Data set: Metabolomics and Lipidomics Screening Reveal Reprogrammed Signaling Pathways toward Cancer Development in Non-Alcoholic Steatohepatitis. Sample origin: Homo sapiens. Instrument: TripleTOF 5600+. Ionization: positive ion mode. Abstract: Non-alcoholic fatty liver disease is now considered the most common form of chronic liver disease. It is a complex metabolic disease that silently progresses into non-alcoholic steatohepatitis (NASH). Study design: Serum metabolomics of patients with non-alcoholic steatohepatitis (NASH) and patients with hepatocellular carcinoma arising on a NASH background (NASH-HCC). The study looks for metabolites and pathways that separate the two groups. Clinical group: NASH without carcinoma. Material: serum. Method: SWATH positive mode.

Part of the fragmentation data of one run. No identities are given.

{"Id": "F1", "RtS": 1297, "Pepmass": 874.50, "mz": [603.534, 796.531, 797.528, 798.535, 850.569, 851.568, 852.533, 853.525, 854.477, 855.506, 856.490, 856.540, 858.579, 859.582, 866.529, 866.586, 867.563, 870.484, 871.457, 871.530, 872.479, 872.549], "intensity": [33, 87, 31, 32, 66, 41, 46, 54, 100, 60, 33, 56, 48, 50, 32, 43, 55, 67, 25, 30, 31, 65]}

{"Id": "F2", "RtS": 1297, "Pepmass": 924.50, "mz": [477.289, 489.337, 628.544, 796.515, 797.531, 798.510, 822.542, 893.576, 901.491, 902.489, 903.593, 904.478, 905.493, 906.531, 909.541, 910.539, 910.603, 911.604, 912.613, 913.578, 915.552, 918.486], "intensity": [31, 36, 30, 93, 56, 37, 33, 39, 71, 31, 31, 40, 42, 32, 45, 29, 100, 99, 49, 69, 53, 46]}

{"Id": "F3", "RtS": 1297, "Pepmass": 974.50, "mz": [489.359, 490.327, 501.304, 503.319, 505.334, 507.351, 515.367, 527.315, 529.324, 531.342, 533.367, 541.283, 543.284, 553.307, 573.367, 796.530, 954.629, 955.642, 957.557, 957.634, 958.606, 965.651], "intensity": [34, 26, 27, 30, 37, 34, 26, 29, 30, 26, 37, 30, 51, 29, 24, 37, 100, 52, 32, 47, 56, 35]}

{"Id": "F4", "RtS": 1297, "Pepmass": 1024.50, "mz": [529.316, 533.376, 557.390, 559.401, 561.414, 573.355, 575.372, 577.391, 597.348, 796.526, 1002.701, 1004.632, 1009.602, 1011.668, 1013.728, 1014.686, 1015.654, 1016.726, 1019.602, 1020.607, 1021.607, 1022.749], "intensity": [89, 58, 57, 70, 51, 54, 63, 57, 58, 76, 53, 80, 55, 67, 55, 50, 93, 75, 95, 100, 96, 60]}

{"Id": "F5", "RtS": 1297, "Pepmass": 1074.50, "mz": [569.318, 575.378, 597.337, 613.325, 615.344, 619.323, 796.528, 1052.603, 1053.653, 1054.204, 1055.615, 1055.866, 1060.608, 1063.629, 1063.750, 1064.625, 1066.489, 1067.506, 1067.655, 1068.662, 1070.666, 1071.773], "intensity": [29, 37, 36, 29, 36, 34, 61, 31, 38, 32, 31, 31, 34, 69, 27, 34, 34, 42, 100, 54, 32, 44]}

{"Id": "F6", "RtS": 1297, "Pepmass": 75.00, "mz": [51.023, 53.002, 53.039, 54.011, 54.034, 55.055, 58.867, 59.050, 60.049, 60.082, 61.029, 65.038, 67.053, 69.044, 70.065, 72.045], "intensity": [3, 14, 6, 2, 3, 3, 3, 100, 8, 2, 13, 6, 2, 13, 7, 2]}

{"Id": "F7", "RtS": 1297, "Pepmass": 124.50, "mz": [57.069, 58.064, 59.048, 59.070, 61.028, 65.036, 70.064, 72.079, 73.064, 77.037, 79.053, 85.063, 91.051, 93.056, 106.061, 107.074, 108.076, 114.088, 118.084, 120.078, 121.026, 122.094], "intensity": [11, 28, 100, 12, 15, 54, 11, 15, 40, 28, 20, 11, 22, 17, 12, 14, 15, 14, 32, 16, 17, 22]}

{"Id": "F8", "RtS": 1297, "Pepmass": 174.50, "mz": [55.053, 57.069, 73.063, 77.039, 81.069, 93.067, 102.091, 119.081, 125.095, 135.104, 136.107, 143.074, 149.023, 153.121, 157.089, 158.095, 158.152, 159.154, 163.037, 163.138, 170.097, 172.101], "intensity": [10, 10, 11, 9, 9, 11, 18, 10, 10, 20, 9, 11, 36, 14, 13, 23, 100, 14, 12, 12, 16, 11]}

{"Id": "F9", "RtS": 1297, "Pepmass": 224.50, "mz": [79.053, 81.068, 91.053, 93.068, 95.084, 105.067, 107.082, 119.084, 121.100, 133.099, 135.080, 135.117, 149.021, 159.066, 161.131, 163.147, 205.158, 206.161, 207.172, 217.104, 219.172, 220.180], "intensity": [20, 21, 21, 31, 19, 22, 18, 21, 21, 21, 17, 20, 71, 19, 21, 30, 100, 24, 19, 18, 29, 33]}

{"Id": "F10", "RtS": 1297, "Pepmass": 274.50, "mz": [57.071, 67.054, 69.070, 81.070, 95.086, 119.088, 121.028, 121.102, 123.117, 133.101, 137.133, 147.118, 149.024, 150.028, 161.134, 201.049, 205.087, 245.228, 251.201, 256.299, 263.237, 270.285], "intensity": [4, 3, 2, 5, 4, 2, 5, 3, 2, 2, 3, 3, 100, 18, 2, 3, 8, 2, 3, 5, 3, 5]}

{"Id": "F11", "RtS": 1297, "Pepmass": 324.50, "mz": [57.070, 81.070, 95.085, 121.101, 133.098, 147.081, 147.116, 151.096, 249.185, 279.230, 281.244, 282.248, 291.229, 304.297, 305.245, 307.247, 311.255, 312.363, 313.270, 313.365, 314.277, 319.282], "intensity": [14, 15, 18, 16, 16, 17, 14, 16, 18, 18, 28, 16, 46, 23, 39, 15, 22, 100, 84, 19, 23, 15]}

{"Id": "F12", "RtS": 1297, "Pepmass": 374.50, "mz": [129.057, 133.092, 135.117, 149.024, 167.034, 181.049, 195.127, 317.255, 331.254, 333.300, 338.340, 343.258, 351.300, 352.241, 355.091, 355.268, 359.291, 363.316, 365.184, 368.306, 368.390, 371.247], "intensity": [16, 30, 18, 100, 14, 38, 22, 19, 19, 34, 42, 16, 16, 16, 26, 24, 27, 29, 30, 22, 21, 32]}

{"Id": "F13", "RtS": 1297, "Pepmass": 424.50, "mz": [133.093, 181.049, 239.150, 311.185, 361.312, 385.310, 387.327, 389.339, 391.324, 399.324, 401.340, 403.346, 404.333, 405.356, 407.330, 411.324, 413.340, 415.339, 417.337, 419.348, 421.342, 422.336], "intensity": [31, 44, 21, 40, 20, 32, 49, 41, 24, 20, 47, 77, 33, 68, 26, 27, 63, 100, 44, 33, 65, 20]}

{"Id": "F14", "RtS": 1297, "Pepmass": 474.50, "mz": [223.170, 279.233, 389.343, 401.341, 403.357, 405.372, 413.342, 415.354, 417.356, 419.354, 431.353, 432.355, 433.368, 445.333, 447.349, 449.365, 450.366, 461.326, 463.343, 465.363, 467.372, 468.379], "intensity": [35, 43, 60, 49, 53, 56, 75, 55, 41, 48, 100, 39, 56, 36, 37, 96, 45, 46, 63, 51, 76, 34]}

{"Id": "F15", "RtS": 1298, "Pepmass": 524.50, "mz": [279.233, 281.054, 281.249, 475.393, 485.400, 493.393, 501.395, 502.399, 503.321, 503.409, 504.414, 505.331, 506.334, 507.349, 508.353, 509.385, 513.357, 515.372, 517.393, 519.406, 520.411, 521.421], "intensity": [35, 26, 27, 38, 25, 33, 90, 37, 34, 61, 31, 100, 43, 73, 30, 25, 34, 42, 42, 72, 41, 64]}

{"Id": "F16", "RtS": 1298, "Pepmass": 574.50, "mz": [519.406, 521.421, 550.633, 551.372, 552.393, 553.392, 554.400, 555.351, 557.367, 558.371, 559.392, 560.397, 561.412, 562.418, 563.428, 564.414, 565.418, 569.306, 569.426, 570.446, 571.335, 571.436], "intensity": [16, 12, 20, 66, 47, 38, 17, 27, 64, 30, 100, 43, 64, 28, 25, 17, 19, 12, 12, 14, 18, 13]}

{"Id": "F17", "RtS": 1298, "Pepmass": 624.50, "mz": [355.071, 591.461, 601.388, 603.414, 604.406, 605.429, 606.429, 607.442, 609.457, 610.186, 611.186, 611.339, 612.181, 613.334, 613.439, 615.361, 615.440, 617.378, 618.399, 619.481, 620.452, 621.414], "intensity": [53, 47, 62, 54, 40, 72, 43, 78, 48, 72, 55, 67, 42, 57, 41, 47, 48, 56, 60, 100, 60, 71]}

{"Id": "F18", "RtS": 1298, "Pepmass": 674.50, "mz": [184.073, 323.186, 489.250, 527.295, 545.310, 546.316, 601.371, 650.441, 651.459, 652.453, 653.451, 657.427, 658.435, 659.396, 661.403, 661.522, 663.435, 664.435, 665.443, 668.441, 669.407, 671.412], "intensity": [47, 39, 36, 33, 68, 26, 46, 53, 100, 52, 28, 62, 29, 38, 55, 31, 69, 41, 55, 26, 30, 34]}

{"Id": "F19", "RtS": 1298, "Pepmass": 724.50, "mz": [184.074, 185.077, 701.444, 702.525, 703.436, 703.562, 704.474, 705.376, 705.481, 706.540, 707.352, 707.476, 709.401, 711.418, 713.442, 714.417, 715.448, 716.485, 717.476, 719.569, 720.572, 722.532], "intensity": [100, 9, 21, 12, 11, 8, 9, 8, 9, 19, 10, 8, 17, 11, 13, 8, 12, 9, 10, 24, 15, 8]}

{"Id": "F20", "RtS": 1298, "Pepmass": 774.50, "mz": [162.956, 184.073, 185.077, 721.472, 737.456, 738.462, 739.465, 756.554, 757.553, 758.570, 759.573, 760.583, 761.589, 762.594, 766.574, 767.578, 768.586, 769.573, 770.523, 771.524, 772.583], "intensity": [3, 33, 8, 2, 9, 5, 4, 5, 4, 100, 68, 48, 19, 5, 5, 4, 6, 3, 5, 3, 10]}

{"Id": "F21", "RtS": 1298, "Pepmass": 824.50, "mz": [184.074, 761.451, 762.463, 763.457, 800.546, 801.543, 804.549, 805.556, 806.571, 807.577, 808.587, 809.591, 810.601, 811.608, 812.612, 814.565, 815.560, 816.586, 818.576, 820.527, 821.535, 822.543], "intensity": [62, 16, 7, 9, 17, 9, 31, 17, 99, 49, 100, 57, 85, 49, 25, 14, 8, 11, 11, 93, 61, 54]}

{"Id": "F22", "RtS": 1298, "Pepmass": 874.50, "mz": [603.532, 604.545, 796.537, 797.536, 798.534, 806.572, 852.521, 854.494, 854.578, 855.493, 856.552, 857.560, 858.594, 859.580, 860.561, 863.560, 866.571, 867.596, 870.493, 870.558, 871.576, 872.537], "intensity": [91, 41, 85, 42, 34, 34, 34, 51, 49, 50, 100, 67, 48, 56, 33, 40, 68, 57, 52, 34, 44, 73]}

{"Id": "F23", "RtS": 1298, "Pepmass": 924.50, "mz": [463.337, 479.312, 505.331, 527.293, 796.530, 797.524, 901.520, 902.526, 904.497, 906.509, 906.583, 907.522, 909.532, 910.599, 911.610, 911.680, 913.578, 913.712, 915.574, 916.591, 920.562, 921.479], "intensity": [23, 20, 25, 21, 32, 22, 45, 19, 19, 21, 24, 29, 22, 100, 50, 17, 19, 20, 22, 18, 24, 22]}

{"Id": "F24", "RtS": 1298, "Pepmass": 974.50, "mz": [489.368, 505.335, 507.351, 517.266, 527.313, 529.328, 531.347, 533.384, 543.294, 950.623, 951.599, 953.583, 954.630, 955.636, 956.632, 957.642, 958.630, 960.642, 963.633, 964.673, 966.477, 971.641], "intensity": [24, 31, 34, 25, 43, 29, 26, 31, 29, 27, 28, 25, 100, 68, 33, 48, 32, 43, 30, 27, 24, 25]}

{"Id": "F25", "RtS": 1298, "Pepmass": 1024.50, "mz": [489.359, 513.280, 543.288, 545.310, 553.311, 557.380, 559.397, 561.417, 575.366, 577.389, 597.345, 796.526, 1001.632, 1003.639, 1006.655, 1007.623, 1009.479, 1010.625, 1015.690, 1019.599, 1020.608, 1022.758], "intensity": [41, 34, 46, 39, 32, 36, 70, 37, 49, 53, 34, 52, 52, 44, 52, 34, 34, 56, 50, 100, 59, 98]}

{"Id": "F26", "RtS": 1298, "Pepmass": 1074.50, "mz": [589.311, 615.347, 796.528, 1051.654, 1052.705, 1054.686, 1055.651, 1056.528, 1057.692, 1058.660, 1059.633, 1060.854, 1061.631, 1062.664, 1063.622, 1064.618, 1067.551, 1067.648, 1068.672, 1068.762, 1069.648, 1070.691], "intensity": [28, 31, 50, 28, 29, 40, 35, 33, 37, 33, 49, 28, 28, 43, 100, 48, 29, 28, 30, 28, 28, 33]}

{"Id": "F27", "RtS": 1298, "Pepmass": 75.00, "mz": [51.023, 53.002, 53.039, 55.054, 56.049, 58.028, 58.067, 59.049, 60.048, 60.081, 61.028, 65.040, 67.054, 68.048, 69.044, 70.039, 70.065, 72.046, 72.080, 73.066], "intensity": [3, 14, 5, 5, 4, 2, 2, 100, 17, 4, 10, 5, 4, 2, 12, 2, 2, 3, 2, 3]}

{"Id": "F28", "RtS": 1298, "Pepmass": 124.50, "mz": [51.023, 55.053, 58.065, 59.048, 65.037, 72.080, 73.062, 77.037, 79.053, 81.069, 83.083, 91.052, 93.055, 96.082, 106.062, 107.076, 108.080, 114.088, 118.083, 121.029, 121.083, 122.094], "intensity": [8, 12, 23, 100, 29, 9, 29, 20, 12, 17, 9, 14, 12, 12, 8, 9, 19, 13, 43, 27, 13, 25]}

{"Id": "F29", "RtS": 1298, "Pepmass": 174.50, "mz": [55.054, 73.065, 81.071, 91.054, 93.068, 102.091, 105.070, 121.028, 121.100, 133.062, 135.098, 143.081, 148.101, 149.023, 150.027, 157.086, 158.096, 158.153, 159.156, 162.117, 163.126, 170.096], "intensity": [11, 12, 10, 15, 12, 13, 12, 11, 10, 10, 13, 11, 12, 43, 12, 10, 11, 100, 16, 13, 12, 19]}

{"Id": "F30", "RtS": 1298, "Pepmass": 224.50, "mz": [67.055, 79.055, 81.070, 91.055, 93.070, 95.085, 105.070, 107.085, 119.086, 121.101, 133.102, 145.102, 149.025, 159.066, 161.134, 163.148, 205.160, 206.164, 207.175, 217.110, 219.176, 220.184], "intensity": [20, 17, 22, 22, 25, 18, 15, 17, 23, 17, 19, 21, 79, 19, 19, 23, 100, 22, 21, 17, 20, 27]}

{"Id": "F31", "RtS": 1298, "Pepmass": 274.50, "mz": [57.071, 67.055, 69.070, 81.070, 95.086, 109.103, 121.028, 121.103, 123.119, 131.086, 133.103, 135.119, 137.134, 149.024, 150.027, 201.046, 205.087, 245.225, 251.202, 256.300, 263.239, 270.280], "intensity": [5, 4, 2, 5, 5, 3, 3, 3, 3, 3, 3, 2, 2, 100, 13, 3, 6, 4, 4, 5, 5, 5]}

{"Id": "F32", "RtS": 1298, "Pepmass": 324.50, "mz": [57.069, 95.082, 133.097, 151.097, 239.237, 245.226, 263.239, 279.234, 281.246, 282.253, 291.232, 292.235, 304.300, 305.250, 309.248, 311.256, 312.363, 313.274, 313.370, 314.280, 319.274, 322.274], "intensity": [12, 12, 11, 22, 12, 11, 16, 18, 26, 10, 35, 12, 24, 31, 16, 23, 100, 55, 21, 11, 15, 11]}

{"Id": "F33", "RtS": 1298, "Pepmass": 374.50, "mz": [129.056, 133.093, 149.022, 151.096, 167.034, 181.048, 195.123, 255.124, 311.186, 317.262, 333.301, 338.338, 353.265, 355.067, 359.295, 361.285, 363.313, 365.182, 365.302, 368.319, 368.386, 371.273], "intensity": [22, 23, 100, 21, 20, 41, 41, 20, 30, 21, 27, 36, 26, 23, 23, 35, 36, 49, 24, 25, 23, 22]}

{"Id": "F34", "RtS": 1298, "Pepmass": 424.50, "mz": [133.091, 181.051, 263.235, 311.185, 361.312, 377.335, 385.312, 387.329, 389.341, 391.324, 401.337, 403.342, 404.348, 405.345, 407.326, 411.327, 413.341, 415.350, 416.329, 417.337, 419.345, 421.348], "intensity": [28, 45, 27, 43, 27, 27, 41, 58, 57, 47, 59, 94, 33, 87, 32, 33, 72, 100, 30, 56, 39, 91]}

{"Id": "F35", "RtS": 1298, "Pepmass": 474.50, "mz": [223.170, 279.234, 389.345, 401.344, 403.358, 405.372, 413.343, 415.357, 417.354, 419.354, 431.355, 433.369, 445.336, 447.350, 449.364, 450.368, 457.363, 459.316, 461.334, 463.347, 465.366, 467.377], "intensity": [44, 47, 58, 45, 50, 55, 71, 52, 42, 45, 96, 64, 36, 48, 100, 48, 35, 42, 45, 63, 49, 72]}

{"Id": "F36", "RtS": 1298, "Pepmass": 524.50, "mz": [279.233, 281.055, 281.249, 473.365, 475.388, 483.387, 485.398, 493.390, 501.395, 502.399, 503.410, 504.415, 505.332, 506.337, 507.351, 508.354, 509.376, 515.375, 517.389, 519.404, 520.411, 521.419], "intensity": [38, 32, 45, 30, 47, 30, 30, 37, 97, 31, 80, 36, 100, 43, 77, 30, 37, 44, 42, 74, 30, 61]}

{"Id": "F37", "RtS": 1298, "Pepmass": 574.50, "mz": [279.231, 501.390, 517.389, 519.404, 520.411, 521.418, 537.412, 539.427, 550.627, 551.369, 552.391, 553.393, 554.405, 555.350, 557.365, 558.368, 559.391, 560.392, 561.407, 562.414, 563.423, 571.337], "intensity": [17, 14, 17, 30, 15, 26, 22, 13, 22, 69, 49, 42, 15, 29, 69, 29, 100, 43, 73, 26, 33, 18]}

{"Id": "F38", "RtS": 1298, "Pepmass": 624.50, "mz": [355.069, 601.384, 603.408, 604.414, 605.419, 606.431, 607.443, 609.451, 610.180, 610.448, 611.182, 611.336, 612.181, 613.326, 614.454, 615.337, 615.438, 617.432, 618.392, 619.475, 620.426, 621.413], "intensity": [46, 57, 60, 34, 69, 36, 54, 49, 61, 35, 41, 42, 35, 57, 30, 45, 51, 100, 42, 75, 61, 54]}

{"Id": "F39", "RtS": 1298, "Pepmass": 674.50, "mz": [184.073, 323.186, 489.246, 527.297, 545.310, 601.370, 650.442, 651.455, 652.461, 655.396, 657.426, 658.448, 659.400, 661.408, 661.517, 662.411, 663.420, 664.431, 665.433, 666.441, 667.444, 671.411], "intensity": [39, 28, 33, 30, 62, 31, 52, 100, 39, 26, 33, 33, 39, 42, 36, 24, 77, 40, 55, 22, 32, 37]}

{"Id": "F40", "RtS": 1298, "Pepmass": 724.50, "mz": [184.075, 185.078, 701.392, 701.482, 702.507, 703.445, 703.570, 705.473, 706.531, 707.350, 707.528, 709.453, 710.496, 714.440, 715.461, 715.561, 716.487, 716.546, 719.578, 720.561, 721.558, 724.494], "intensity": [100, 9, 10, 12, 14, 14, 10, 9, 18, 11, 11, 14, 10, 8, 8, 8, 11, 8, 18, 15, 8, 8]}

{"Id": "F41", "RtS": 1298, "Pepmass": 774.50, "mz": [162.957, 184.074, 185.077, 721.481, 737.456, 738.458, 739.468, 754.541, 756.552, 757.557, 758.572, 759.577, 760.584, 761.592, 762.595, 766.576, 767.580, 768.590, 769.582, 770.525, 771.529, 772.584], "intensity": [4, 31, 7, 3, 12, 7, 5, 3, 6, 4, 100, 71, 50, 19, 6, 6, 4, 6, 5, 9, 5, 10]}

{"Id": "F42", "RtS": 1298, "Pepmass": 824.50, "mz": [184.073, 761.455, 763.469, 800.548, 801.550, 804.553, 805.547, 806.568, 807.575, 808.584, 809.588, 810.600, 811.610, 812.602, 813.617, 814.554, 815.561, 816.574, 818.587, 820.528, 821.529, 822.542], "intensity": [57, 17, 12, 10, 9, 32, 23, 100, 58, 97, 52, 81, 48, 20, 8, 16, 11, 11, 12, 100, 55, 68]}

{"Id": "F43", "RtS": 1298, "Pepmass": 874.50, "mz": [603.533, 604.529, 796.533, 797.523, 850.557, 851.564, 853.525, 854.517, 855.502, 856.544, 858.591, 859.578, 862.627, 864.549, 865.567, 866.570, 867.594, 869.571, 870.455, 870.540, 871.570, 872.555], "intensity": [40, 29, 56, 39, 30, 29, 36, 56, 28, 73, 59, 32, 26, 36, 29, 60, 31, 24, 22, 29, 25, 100]}

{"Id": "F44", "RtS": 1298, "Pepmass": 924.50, "mz": [463.333, 467.375, 475.332, 479.314, 487.343, 489.358, 505.325, 627.535, 796.525, 900.565, 901.516, 906.668, 907.460, 909.556, 910.615, 911.600, 912.612, 913.521, 913.590, 915.565, 921.606, 924.498], "intensity": [64, 56, 46, 59, 41, 57, 92, 51, 56, 38, 57, 41, 37, 76, 100, 64, 51, 38, 39, 41, 43, 35]}

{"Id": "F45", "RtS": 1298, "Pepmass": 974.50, "mz": [491.335, 503.302, 505.335, 507.344, 508.357, 513.355, 527.318, 531.356, 541.278, 543.290, 545.322, 954.646, 955.637, 957.629, 958.577, 959.442, 963.472, 963.595, 965.534, 965.656, 967.678, 968.660], "intensity": [36, 43, 45, 48, 39, 40, 54, 46, 59, 54, 38, 100, 94, 43, 40, 37, 42, 42, 34, 41, 34, 44]}

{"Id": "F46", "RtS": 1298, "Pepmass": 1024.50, "mz": [529.315, 537.403, 565.265, 567.279, 575.369, 576.363, 579.353, 1002.356, 1002.678, 1003.653, 1004.347, 1005.467, 1006.635, 1009.570, 1011.720, 1013.636, 1017.620, 1019.600, 1020.614, 1021.609, 1022.595, 1022.763], "intensity": [37, 33, 43, 61, 37, 42, 33, 35, 54, 51, 41, 36, 50, 35, 37, 39, 38, 100, 45, 59, 39, 71]}

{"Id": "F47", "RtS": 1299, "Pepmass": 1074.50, "mz": [543.281, 575.372, 597.330, 609.289, 613.323, 615.346, 796.521, 798.538, 1051.490, 1052.748, 1053.660, 1054.521, 1054.682, 1057.579, 1057.651, 1063.633, 1064.631, 1065.624, 1067.641, 1068.667, 1069.661, 1070.803], "intensity": [50, 58, 64, 58, 70, 44, 81, 49, 49, 51, 52, 44, 46, 48, 90, 47, 62, 43, 100, 73, 47, 47]}

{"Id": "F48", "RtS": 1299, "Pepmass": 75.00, "mz": [51.023, 53.003, 53.039, 54.038, 58.066, 59.049, 60.048, 60.081, 61.030, 65.040, 67.054, 69.046, 70.066, 73.065], "intensity": [2, 16, 11, 2, 2, 100, 10, 3, 9, 3, 2, 12, 4, 3]}

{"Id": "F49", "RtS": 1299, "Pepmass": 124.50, "mz": [55.054, 58.066, 59.049, 61.027, 65.040, 67.048, 72.082, 73.066, 77.040, 79.055, 91.054, 93.057, 106.066, 107.076, 108.080, 114.092, 115.053, 118.086, 120.081, 121.029, 121.092, 122.097], "intensity": [16, 47, 100, 16, 50, 22, 18, 27, 34, 26, 30, 25, 19, 18, 35, 18, 23, 73, 22, 39, 21, 38]}

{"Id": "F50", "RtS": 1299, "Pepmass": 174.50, "mz": [55.054, 57.071, 73.066, 79.055, 91.054, 93.070, 102.092, 105.072, 115.055, 135.099, 143.077, 149.024, 152.145, 153.128, 158.097, 158.156, 159.161, 161.114, 162.121, 163.037, 163.130, 170.098], "intensity": [11, 16, 12, 12, 10, 8, 12, 11, 9, 12, 10, 36, 11, 10, 15, 100, 11, 10, 8, 11, 11, 11]}

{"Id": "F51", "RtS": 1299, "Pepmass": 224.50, "mz": [55.054, 67.055, 79.055, 81.070, 91.055, 93.071, 95.086, 107.086, 119.086, 121.101, 135.081, 149.025, 161.135, 163.149, 189.161, 203.144, 205.160, 206.160, 207.174, 217.107, 219.175, 220.183], "intensity": [18, 19, 23, 21, 28, 26, 21, 25, 25, 19, 23, 88, 20, 38, 18, 18, 100, 20, 22, 23, 29, 21]}

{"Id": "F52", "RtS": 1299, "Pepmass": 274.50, "mz": [57.071, 81.070, 95.086, 121.027, 121.100, 149.023, 150.028, 201.048, 205.088, 251.200, 256.303, 261.222, 263.235, 270.282], "intensity": [3, 3, 3, 3, 2, 100, 12, 3, 8, 2, 5, 2, 2, 4]}

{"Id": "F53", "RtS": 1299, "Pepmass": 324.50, "mz": [95.084, 133.096, 147.078, 151.093, 239.234, 249.182, 279.230, 281.244, 289.274, 291.231, 301.140, 304.301, 305.246, 305.299, 309.238, 309.272, 311.252, 312.360, 313.269, 313.365, 319.276, 322.273], "intensity": [14, 16, 12, 19, 11, 11, 14, 21, 16, 21, 13, 21, 25, 14, 10, 11, 14, 100, 31, 17, 17, 10]}

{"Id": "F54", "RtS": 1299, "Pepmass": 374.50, "mz": [129.056, 133.090, 149.024, 181.052, 195.123, 311.187, 319.262, 333.297, 338.346, 343.271, 349.297, 350.298, 352.329, 354.340, 355.279, 359.298, 361.309, 363.310, 365.189, 365.288, 368.391, 371.264], "intensity": [18, 21, 100, 18, 32, 22, 19, 27, 35, 24, 21, 17, 21, 17, 21, 22, 29, 24, 24, 27, 19, 17]}

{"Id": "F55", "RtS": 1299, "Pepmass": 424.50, "mz": [133.092, 161.131, 181.048, 239.150, 311.183, 385.311, 387.323, 389.337, 391.322, 397.324, 401.336, 403.337, 405.346, 407.327, 411.326, 413.343, 414.346, 415.347, 417.334, 419.333, 421.342, 422.340], "intensity": [29, 19, 34, 19, 42, 31, 48, 41, 35, 21, 68, 75, 74, 30, 26, 54, 19, 100, 38, 50, 80, 32]}

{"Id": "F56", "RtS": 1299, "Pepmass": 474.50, "mz": [223.170, 279.234, 389.343, 401.343, 403.358, 405.373, 413.345, 415.357, 417.351, 419.352, 431.355, 432.359, 433.368, 445.334, 447.350, 449.364, 450.368, 459.316, 461.326, 463.345, 465.366, 467.375], "intensity": [34, 31, 58, 38, 52, 47, 53, 42, 36, 36, 90, 32, 50, 34, 34, 100, 43, 37, 39, 56, 48, 64]}

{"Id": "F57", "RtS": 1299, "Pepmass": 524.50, "mz": [279.231, 281.247, 475.382, 483.383, 485.394, 493.387, 501.394, 502.398, 503.407, 504.414, 505.329, 506.332, 507.350, 508.345, 509.371, 513.358, 515.371, 517.387, 519.400, 520.404, 521.418, 522.422], "intensity": [34, 34, 37, 31, 35, 34, 98, 42, 94, 36, 100, 42, 71, 35, 38, 35, 38, 54, 87, 39, 77, 29]}

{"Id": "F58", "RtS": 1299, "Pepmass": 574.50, "mz": [279.233, 295.226, 501.391, 517.391, 519.407, 521.421, 537.414, 550.627, 551.372, 552.397, 553.400, 554.390, 555.349, 557.369, 558.373, 559.390, 560.395, 561.411, 562.415, 563.427, 565.424, 571.341], "intensity": [19, 16, 15, 14, 27, 22, 21, 23, 64, 48, 38, 21, 30, 66, 28, 100, 37, 78, 23, 27, 19, 20]}

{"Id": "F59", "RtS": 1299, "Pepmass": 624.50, "mz": [279.229, 355.071, 589.445, 591.456, 601.392, 603.411, 603.511, 605.427, 606.422, 607.450, 609.461, 610.184, 611.185, 613.328, 614.455, 615.340, 615.444, 617.449, 618.405, 619.476, 620.458, 621.412], "intensity": [40, 69, 42, 40, 86, 73, 42, 96, 57, 99, 55, 100, 60, 61, 42, 49, 68, 93, 40, 79, 65, 85]}

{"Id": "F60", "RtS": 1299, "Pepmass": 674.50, "mz": [184.075, 323.188, 527.303, 545.314, 601.377, 650.446, 651.458, 652.458, 653.445, 655.433, 657.426, 658.449, 659.388, 660.420, 661.411, 661.522, 663.438, 664.441, 665.439, 667.424, 669.404, 671.417], "intensity": [38, 27, 27, 54, 31, 54, 100, 47, 35, 25, 53, 32, 34, 24, 49, 30, 79, 50, 63, 36, 32, 28]}
